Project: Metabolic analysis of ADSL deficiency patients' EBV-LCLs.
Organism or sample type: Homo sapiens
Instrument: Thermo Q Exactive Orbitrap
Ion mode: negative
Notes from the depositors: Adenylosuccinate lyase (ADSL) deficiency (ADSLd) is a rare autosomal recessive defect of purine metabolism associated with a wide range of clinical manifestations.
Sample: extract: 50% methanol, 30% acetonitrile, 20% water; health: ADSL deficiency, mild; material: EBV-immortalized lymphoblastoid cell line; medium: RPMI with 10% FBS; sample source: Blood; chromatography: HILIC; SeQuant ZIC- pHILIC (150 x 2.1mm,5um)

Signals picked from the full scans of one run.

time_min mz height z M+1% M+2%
2.20 134.865 1.2e5 - - -
2.20 109.030 9.3e4 - - -
2.20 126.056 8.8e4 - - -
2.20 207.012 8.8e4 - - -
2.20 236.093 8.7e4 - - -
2.20 93.018 8.1e4 - - -
2.20 74.956 6.3e4 - - -
2.20 87.020 5.1e4 - - -
2.22 75.020 9.0e4 - - -
2.22 287.114 6.6e4 - - -
2.22 267.124 6.3e4 - - -
2.22 74.996 6.1e4 - - -
2.24 125.900 2.8e5 - - -
2.24 95.025 1.2e5 - - -
2.24 137.024 1.2e5 - - -
2.24 94.030 9.9e4 - - -
2.24 171.012 9.0e4 - - -
2.24 97.030 8.7e4 - - -
2.24 217.083 8.2e4 - - -
2.24 86.000 6.0e4 - - -
2.24 153.056 5.7e4 - - -
2.24 241.145 5.4e4 - - -
2.24 201.113 5.4e4 - - -
2.24 89.043 5.3e4 - - -
2.24 74.995 5.1e4 - - -
2.26 194.869 3.1e5 - - -
2.26 196.867 2.4e5 - - -
2.26 205.832 1.9e5 - - -
2.26 75.020 9.5e4 - - -
2.26 74.998 8.8e4 - - -
2.26 297.135 6.8e4 - - -
2.26 790.545 6.2e4 - - -
2.26 217.108 6.1e4 - - -
2.28 203.834 1.9e5 - - -
2.28 176.976 5.3e4 - - -
2.30 228.932 6.3e5 - - -
2.30 80.012 5.1e5 - - -
2.30 184.968 3.2e5 - - -
2.30 294.904 2.5e5 - - -
2.30 192.067 2.4e5 - - -
2.30 400.869 1.8e5 - - -
2.30 115.001 1.5e5 - - -
2.30 176.039 1.4e5 - - -
2.30 186.114 1.4e5 - - -
2.30 353.049 1.2e5 - - -
2.30 185.046 1.1e5 - - -
2.30 268.925 1.1e5 - - -
2.30 158.082 1.0e5 - - -
2.30 312.915 9.8e4 - - -
2.30 220.767 8.4e4 - - -
2.30 272.922 7.6e4 - - -
2.30 251.148 6.6e4 - - -
2.30 136.048 6.3e4 - - -
2.30 219.207 6.2e4 - - -
2.30 179.071 6.2e4 - - -
2.30 377.984 6.2e4 - - -
2.30 249.782 5.6e4 - - -
2.32 162.960 6.1e5 - - -
2.32 178.051 2.6e5 - - -
2.32 334.897 2.4e5 - - -
2.32 232.925 1.7e5 - - -
2.32 71.012 1.2e5 - - -
2.32 231.088 1.2e5 - - -
2.32 174.955 9.9e4 - - -
2.32 186.974 9.9e4 - - -
2.32 146.046 7.5e4 - - -
2.32 203.093 7.5e4 - - -
2.32 170.082 7.1e4 - - -
2.32 233.103 7.1e4 - - -
2.34 194.906 5.7e5 - - -
2.34 191.083 6.6e4 - - -
2.36 108.996 6.8e5 - - -
2.36 121.041 3.1e5 - - -
2.36 173.957 1.5e5 - - -
2.36 94.030 1.2e5 - - -
2.36 127.015 5.8e4 - - -
2.38 78.919 2.3e5 - - -
2.38 166.957 2.2e5 - - -
2.38 109.041 1.1e5 - - -
2.38 312.012 9.8e4 - - -
2.38 124.002 9.1e4 - - -
2.38 117.929 9.0e4 - - -
2.38 192.034 6.1e4 - - -
2.38 146.966 5.2e4 - - -
2.40 75.011 6.4e5 - - -
2.40 76.970 2.9e5 - - -
2.40 74.991 2.3e5 - - -
2.40 206.950 1.5e5 - - -
2.43 93.009 3.1e5 - - -
2.43 145.123 2.0e5 - - -
2.43 195.906 1.0e5 - - -
2.43 244.171 8.1e4 - - -
2.43 290.029 7.9e4 - - -
2.43 224.763 7.7e4 - - -
2.43 88.004 6.6e4 - - -
2.43 261.150 6.1e4 - - -
2.45 122.968 2.4e5 - - -
2.45 140.978 1.3e5 - - -
2.45 244.906 7.2e4 - - -
2.45 92.996 5.6e4 - - -
